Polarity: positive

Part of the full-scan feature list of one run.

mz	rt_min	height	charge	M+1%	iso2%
1976.482	4.07	5.6e1	-	-	-
445.101	4.07	4.9e1	-	-	-
603.105	4.07	3.5e1	-	-	-
1167.243	4.07	3.1e1	-	-	-
437.985	4.09	7.6e1	1	26	-
478.555	4.09	2.5e1	-	-	-
436.001	4.10	2.3e1	-	-	-
612.159	4.11	6.5e1	-	-	-
610.252	4.11	3.6e1	-	-	-
582.136	4.11	1.3e1	-	-	-
322.170	4.12	5.7e1	-	-	-
613.127	4.12	1.7e1	-	-	-
151.035	4.13	5.9e1	-	-	-
757.207	4.14	2.8e1	-	-	-
141.957	4.14	3.0e1	-	-	-
588.134	4.15	4.5e1	-	-	-
461.250	4.15	1.6e1	-	-	-
592.096	4.16	6.8e1	-	-	-
594.116	4.16	2.2e1	-	-	-
584.098	4.16	2.2e1	-	-	-
1186.184	4.16	1.6e1	-	-	-
619.062	4.17	6.9e1	1	34	-
1695.438	4.17	4.6e1	-	-	-
330.542	4.17	3.6e1	-	-	-
591.598	4.17	3.5e1	-	-	-
592.611	4.17	3.1e1	-	-	-
1746.324	4.17	2.9e1	-	-	-
610.238	4.17	2.8e1	-	-	-
1151.275	4.18	6.2e1	-	-	-
310.024	4.18	2.6e1	-	-	-
603.099	4.19	3.5e1	-	-	-
159.102	4.19	3.3e1	-	-	-
409.206	4.19	2.2e1	-	-	-
181.047	4.20	6.4e1	-	-	-
159.098	4.20	4.4e1	-	-	-
708.045	4.20	1.6e1	-	-	-
337.053	4.21	2.6e1	-	-	-
598.151	4.22	4.2e1	-	-	-
757.201	4.22	2.4e1	-	-	-
301.160	4.25	2.3e1	-	-	-
355.059	4.25	1.4e1	-	-	-
128.948	4.25	3.7e1	-	-	-
235.624	4.26	4.4e1	-	-	-
1244.211	4.29	7.4e1	-	-	-
1783.448	4.29	2.2e1	-	-	-
652.068	4.29	1.7e1	-	-	-
593.133	4.30	1.9e1	-	-	-
186.958	4.31	2.3e1	-	-	-
128.951	4.33	4.7e1	-	-	-
577.147	4.33	3.8e1	-	-	-
111.982	4.33	1.7e1	-	-	-
115.962	4.33	1.4e1	-	-	-
611.143	4.34	5.2e1	-	-	-
566.157	4.34	4.5e1	-	-	-
815.213	4.35	5.5e1	-	-	-
359.223	4.35	1.8e1	-	-	-
579.160	4.36	4.3e1	-	-	-
737.141	4.36	2.8e1	-	-	-
679.324	4.36	1.5e1	-	-	-
141.956	4.38	2.9e1	-	-	-
779.165	4.39	7.2e1	-	-	-
395.085	4.39	6.4e1	-	-	-
197.076	4.39	5.8e1	-	-	-
597.173	4.39	4.9e1	-	-	-
780.159	4.39	4.2e1	-	-	-
799.159	4.40	2.7e1	-	-	-
773.188	4.40	2.0e1	-	-	-
755.163	4.41	6.2e1	-	-	-
320.068	4.41	3.5e1	-	-	-
771.193	4.41	7.0e1	-	-	-
623.113	4.42	6.2e1	-	-	-
1464.257	4.42	2.5e1	-	-	-
841.114	4.43	5.8e1	-	-	-
801.173	4.43	5.3e1	1	54	-
665.080	4.44	2.7e1	-	-	-
786.199	4.44	2.6e1	-	-	-
302.207	4.44	1.6e1	-	-	-
145.931	4.45	1.2e1	-	-	-
804.072	4.46	2.1e1	-	-	-
113.960	4.47	4.3e1	-	-	-
209.081	4.47	2.2e1	-	-	-
158.001	4.47	1.4e1	-	-	-
581.173	4.48	2.5e1	-	-	-
496.211	4.49	6.6e1	-	-	-
736.732	4.49	6.2e1	3	125	-
186.956	4.50	3.3e1	-	-	-
771.207	4.51	5.7e1	-	-	-
737.721	4.51	2.0e1	-	-	-
801.206	4.52	7.7e1	-	-	-
374.218	4.52	5.1e1	-	-	-
515.567	4.52	1.4e1	-	-	-
778.078	4.52	2.3e1	-	-	-
685.699	4.52	1.5e1	-	-	-
682.125	4.53	6.0e1	-	-	-
566.156	4.53	2.7e1	1	30	-
111.980	4.53	1.7e1	-	-	-
112.012	4.53	1.5e1	-	-	-
332.213	4.54	6.8e1	-	-	-
612.165	4.57	1.5e1	-	-	-
111.017	4.58	3.7e1	-	-	-
344.247	4.58	2.1e1	-	-	-
316.212	4.60	3.3e1	-	-	-
143.114	4.60	1.6e1	-	-	-
329.144	4.60	1.4e1	-	-	-
583.144	4.63	1.5e1	-	-	-
481.213	4.63	2.9e1	-	-	-
251.090	4.63	1.7e1	-	-	-
639.138	4.64	5.7e1	-	-	-
437.982	4.64	1.6e1	-	-	-
158.000	4.64	1.3e1	-	-	-
233.077	4.65	4.4e1	-	-	-
358.135	4.66	7.7e1	-	-	-
137.056	4.66	5.2e1	-	-	-
609.176	4.68	5.1e1	1	48	-
303.044	4.68	5.5e1	-	-	-
289.983	4.69	5.0e1	-	-	-
374.997	4.69	3.6e1	-	-	-
318.175	4.69	2.9e1	-	-	-
423.113	4.69	2.7e1	-	-	-
332.014	4.69	2.3e1	-	-	-
545.193	4.70	5.6e1	-	-	-
578.152	4.70	3.3e1	-	-	-
263.090	4.71	3.0e1	-	-	-
186.951	4.73	3.3e1	-	-	-
287.050	4.74	5.8e1	-	-	-
655.166	4.75	7.8e1	-	-	-
831.218	4.75	3.5e1	-	-	-
591.164	4.75	1.6e1	-	-	-
111.977	4.75	1.4e1	-	-	-
607.166	4.76	1.5e1	-	-	-
408.183	4.79	1.8e1	-	-	-
130.965	4.81	4.2e1	-	-	-
113.962	4.82	5.7e1	-	-	-
112.014	4.83	2.1e1	-	-	-
463.125	4.83	1.7e1	-	-	-
579.146	4.83	1.3e1	-	-	-
130.961	4.84	3.7e1	-	-	-
597.163	4.84	1.7e1	-	-	-
855.123	4.85	7.0e1	-	-	-
854.127	4.85	4.5e1	-	-	-
165.050	4.85	2.9e1	-	-	-
763.169	4.86	7.9e1	-	-	-
1571.397	4.86	4.9e1	1	74	-
195.063	4.86	4.2e1	-	-	-
1566.305	4.86	2.8e1	-	-	-
833.189	4.86	2.5e1	-	-	-
1655.321	4.86	2.0e1	-	-	-
1541.381	4.87	5.9e1	-	-	-
1511.374	4.87	4.8e1	-	-	-
797.657	4.87	3.8e1	2	126	-
1626.341	4.87	1.9e1	-	-	-
1595.290	4.88	6.1e1	1	57	35
648.064	4.88	3.5e1	-	-	-
413.054	4.88	2.6e1	-	-	-
828.126	4.88	1.4e1	-	-	-
746.217	4.88	1.3e1	-	-	-
770.177	4.89	7.0e1	-	-	-
1565.323	4.89	4.3e1	-	-	-
1543.383	4.89	2.9e1	-	-	-
769.168	4.89	1.9e1	-	-	-
624.255	4.90	3.7e1	-	-	-
141.955	4.90	2.7e1	-	-	-
115.962	4.90	1.2e1	-	-	-
677.161	4.92	4.3e1	-	-	-
851.256	4.94	3.6e1	-	-	-
186.950	4.94	3.0e1	-	-	-
624.265	4.96	2.8e1	-	-	-
111.980	4.96	1.4e1	-	-	-
678.190	4.96	1.3e1	-	-	-
355.111	4.97	5.6e1	-	-	-
182.188	4.98	6.7e1	-	-	-
186.954	4.98	3.5e1	-	-	-
100.507	4.99	1.4e1	-	-	-
130.962	5.00	4.8e1	-	-	-
671.180	5.01	8.0e1	-	-	-
594.253	5.01	4.9e1	-	-	-
515.178	5.02	4.8e1	-	-	-
189.087	5.02	3.8e1	-	-	-
209.148	5.03	5.4e1	-	-	-
661.177	5.03	4.3e1	-	-	-
141.959	5.03	3.2e1	-	-	-
371.197	5.04	3.9e1	-	-	-
655.179	5.07	6.8e1	1	46	-
589.173	5.07	3.8e1	-	-	-
111.987	5.07	1.3e1	-	-	-
130.966	5.08	5.3e1	-	-	-
115.963	5.08	1.5e1	-	-	-
110.016	5.09	1.8e1	-	-	-
130.963	5.11	5.8e1	-	-	-
112.010	5.11	1.5e1	-	-	-
351.071	5.12	3.9e1	-	-	-
463.154	5.12	2.5e1	-	-	-
169.967	5.12	1.3e1	-	-	-
351.062	5.12	4.3e1	-	-	-
597.160	5.12	1.6e1	-	-	-
186.950	5.13	3.6e1	-	-	-
552.241	5.13	3.4e1	-	-	-
115.960	5.13	1.6e1	-	-	-
774.187	5.17	2.7e1	-	-	-
357.123	5.22	7.6e1	-	-	-
409.151	5.23	3.4e1	-	-	-
393.182	5.23	7.8e1	-	-	-
191.142	5.23	5.0e1	-	-	-
416.263	5.23	3.7e1	-	-	-
354.088	5.24	7.0e1	-	-	-
111.016	5.24	4.6e1	-	-	-
112.011	5.24	1.8e1	-	-	-
741.176	5.25	2.4e1	-	-	-
112.013	5.25	2.3e1	-	-	-
787.170	5.26	1.4e1	-	-	-
538.245	5.28	1.9e1	-	-	-
633.067	5.29	3.1e1	-	-	-
111.982	5.29	1.3e1	-	-	-
1532.288	5.29	4.2e1	-	-	-
1477.323	5.29	2.6e1	-	-	-
588.065	5.30	7.9e1	-	-	-
1007.226	5.30	6.0e1	-	-	-
525.114	5.30	4.9e1	-	-	-
526.105	5.30	2.1e1	-	-	-
759.193	5.30	2.0e1	-	-	-
1249.283	5.30	1.6e1	-	-	-
758.201	5.31	3.7e1	-	-	-
590.059	5.31	3.3e1	-	-	-
522.239	5.31	3.0e1	-	-	-
605.070	5.31	1.9e1	-	-	-
469.027	5.31	1.5e1	-	-	-
565.149	5.33	2.3e1	-	-	-
925.221	5.33	1.4e1	-	-	-
771.194	5.34	3.9e1	-	-	-
815.190	5.34	3.8e1	-	-	-
507.103	5.34	2.6e1	-	-	-
133.098	5.35	6.6e1	-	-	-
416.250	5.35	3.0e1	-	-	-
209.150	5.35	2.6e1	-	-	-
195.133	5.36	6.0e1	-	-	-
141.954	5.36	2.8e1	-	-	-
284.067	5.36	2.4e1	-	-	-
431.152	5.37	1.2e1	-	-	-
816.198	5.38	3.1e1	-	-	-
128.949	5.40	5.5e1	-	-	-
867.284	5.40	1.2e1	-	-	-
185.107	5.40	1.4e1	-	-	-
130.963	5.41	4.8e1	-	-	-
520.221	5.41	4.5e1	-	-	-
835.247	5.41	4.0e1	1	44	-
365.175	5.41	1.6e1	-	-	-
157.999	5.45	1.6e1	-	-	-
115.965	5.45	1.6e1	-	-	-
110.018	5.45	1.3e1	-	-	-
685.167	5.46	5.8e1	-	-	-
659.192	5.46	5.4e1	1	49	-
565.145	5.47	1.3e1	-	-	-
114.968	5.47	1.3e1	-	-	-
392.243	5.48	3.8e1	-	-	-
744.197	5.50	5.2e1	-	-	-
269.168	5.50	2.4e1	-	-	-
495.139	5.51	4.0e1	-	-	-
339.075	5.51	2.3e1	-	-	-
111.983	5.51	1.6e1	-	-	-
714.174	5.53	4.5e1	-	-	-
746.179	5.53	3.8e1	-	-	-
754.234	5.54	4.7e1	-	-	-
671.188	5.54	3.7e1	-	-	-
112.014	5.54	1.8e1	-	-	-
649.244	5.54	1.5e1	-	-	-
716.194	5.55	3.9e1	-	-	-
592.189	5.56	1.6e1	-	-	-
741.194	5.56	1.6e1	-	-	-
715.170	5.56	7.8e1	-	-	-
836.247	5.56	2.1e1	-	-	-
111.979	5.58	1.6e1	-	-	-
613.305	5.58	1.5e1	-	-	-
447.214	5.59	1.3e1	-	-	-
717.193	5.61	1.9e1	-	-	-
128.949	5.62	6.3e1	-	-	-
454.248	5.65	3.1e1	-	-	-
115.961	5.67	1.8e1	-	-	-
209.072	5.67	1.4e1	-	-	-
158.000	5.69	1.3e1	-	-	-
739.186	5.71	5.2e1	-	-	-
285.160	5.71	3.8e1	-	-	-
112.011	5.72	2.1e1	-	-	-
457.178	5.72	1.5e1	-	-	-
515.244	5.72	1.5e1	-	-	-
491.107	5.72	1.3e1	-	-	-
773.244	5.72	7.8e1	-	-	-
711.178	5.72	4.8e1	-	-	-
111.980	5.73	2.4e1	-	-	-
159.958	5.73	1.4e1	-	-	-
229.135	5.75	2.0e1	-	-	-
213.143	5.77	6.1e1	-	-	-
110.016	5.77	1.8e1	-	-	-
111.977	5.78	2.1e1	-	-	-
330.077	5.78	1.8e1	-	-	-
412.039	5.79	5.2e1	-	-	-
112.955	5.81	1.3e1	-	-	-
112.014	5.82	2.1e1	-	-	-
468.231	5.83	6.9e1	-	-	-
186.954	5.83	4.5e1	-	-	-
759.201	5.83	3.0e1	-	-	-
210.020	5.86	1.9e1	-	-	-
1123.573	5.86	1.8e1	-	-	-
113.962	5.87	7.2e1	-	-	-
128.951	5.87	3.9e1	-	-	-
827.251	5.88	2.9e1	-	-	-
141.958	5.89	3.9e1	-	-	-
139.037	5.89	6.2e1	-	-	-
111.016	5.89	5.3e1	-	-	-
121.027	5.89	3.3e1	-	-	-
515.235	5.91	2.8e1	-	-	-
1477.687	5.91	1.4e1	-	-	-
1544.060	5.94	1.3e1	-	-	-
341.125	5.95	1.9e1	-	-	-
128.949	5.96	5.9e1	-	-	-
157.998	5.97	1.6e1	-	-	-
141.954	5.98	3.1e1	-	-	-
193.118	6.00	2.0e1	-	-	-
452.225	6.00	1.4e1	-	-	-
110.016	6.02	1.8e1	-	-	-
112.013	6.04	3.0e1	-	-	-
701.194	6.04	2.7e1	-	-	-
721.143	6.05	1.4e1	-	-	-
775.195	6.05	4.1e1	-	-	-
660.204	6.06	2.9e1	-	-	-
827.279	6.08	4.4e1	-	-	-
515.122	6.09	1.5e1	-	-	-
139.984	6.09	1.3e1	-	-	-
169.976	6.10	1.8e1	-	-	-
570.329	6.11	4.9e1	-	-	-
672.177	6.11	1.6e1	-	-	-
631.127	6.11	1.4e1	-	-	-
629.123	6.11	5.2e1	-	-	-
112.956	6.12	2.2e1	-	-	-
156.964	6.12	1.2e1	-	-	-
817.226	6.15	2.2e1	-	-	-
777.217	6.15	1.4e1	-	-	-
1461.710	6.16	3.0e1	-	-	-
1461.989	6.17	2.0e1	-	-	-
111.977	6.17	1.7e1	-	-	-
158.002	6.18	2.1e1	-	-	-
100.509	6.21	1.3e1	-	-	-
141.957	6.22	4.4e1	-	-	-
112.016	6.23	2.5e1	-	-	-
558.166	6.23	2.3e1	-	-	-
141.961	6.25	3.5e1	-	-	-
115.074	6.26	1.4e1	-	-	-
111.981	6.27	2.9e1	-	-	-
689.203	6.28	7.9e1	-	-	-
112.012	6.28	2.4e1	-	-	-
287.049	6.29	3.7e1	-	-	-
161.130	6.30	2.9e1	-	-	-
157.999	6.32	2.2e1	-	-	-
612.158	6.33	1.7e1	-	-	-
128.947	6.34	5.5e1	-	-	-
669.168	6.34	3.3e1	-	-	-
457.106	6.34	3.2e1	-	-	-
442.257	6.35	4.7e1	-	-	-
447.212	6.36	5.8e1	1	29	-
478.139	6.36	3.9e1	1	41	-
110.015	6.38	2.5e1	-	-	-
817.191	6.38	1.8e1	-	-	-
873.160	6.39	7.1e1	1	40	-
779.213	6.39	1.7e1	-	-	-
156.966	6.39	1.4e1	-	-	-
556.138	6.41	2.2e1	-	-	-
157.996	6.41	1.5e1	-	-	-
145.931	6.42	1.7e1	-	-	-
112.015	6.43	2.1e1	-	-	-
778.214	6.44	1.9e1	-	-	-
141.956	6.46	4.3e1	-	-	-
166.081	6.46	3.4e1	-	-	-
419.088	6.47	6.0e1	-	-	-
112.011	6.48	2.9e1	-	-	-
158.002	6.49	1.7e1	-	-	-
115.961	6.49	1.8e1	-	-	-
143.954	6.50	1.3e1	-	-	-
128.950	6.51	6.2e1	-	-	-
139.988	6.52	1.3e1	-	-	-
169.978	6.53	1.4e1	-	-	-
154.987	6.53	1.4e1	-	-	-
699.177	6.54	1.8e1	-	-	-
111.983	6.57	2.7e1	-	-	-
100.508	6.57	1.5e1	-	-	-
186.953	6.58	4.7e1	-	-	-
114.968	6.58	1.3e1	-	-	-
241.880	6.60	1.6e1	-	-	-
169.974	6.62	1.8e1	-	-	-
159.959	6.63	1.6e1	-	-	-
154.983	6.64	2.0e1	-	-	-
111.980	6.67	2.4e1	-	-	-
158.000	6.68	1.6e1	-	-	-
130.964	6.69	6.7e1	-	-	-
141.959	6.70	4.1e1	-	-	-
159.961	6.72	1.7e1	-	-	-
821.219	6.74	2.4e1	-	-	-
158.000	6.75	1.8e1	-	-	-
557.163	6.77	1.7e1	-	-	-
128.949	6.78	6.5e1	-	-	-
112.950	6.79	1.2e1	-	-	-
113.960	6.82	5.2e1	-	-	-
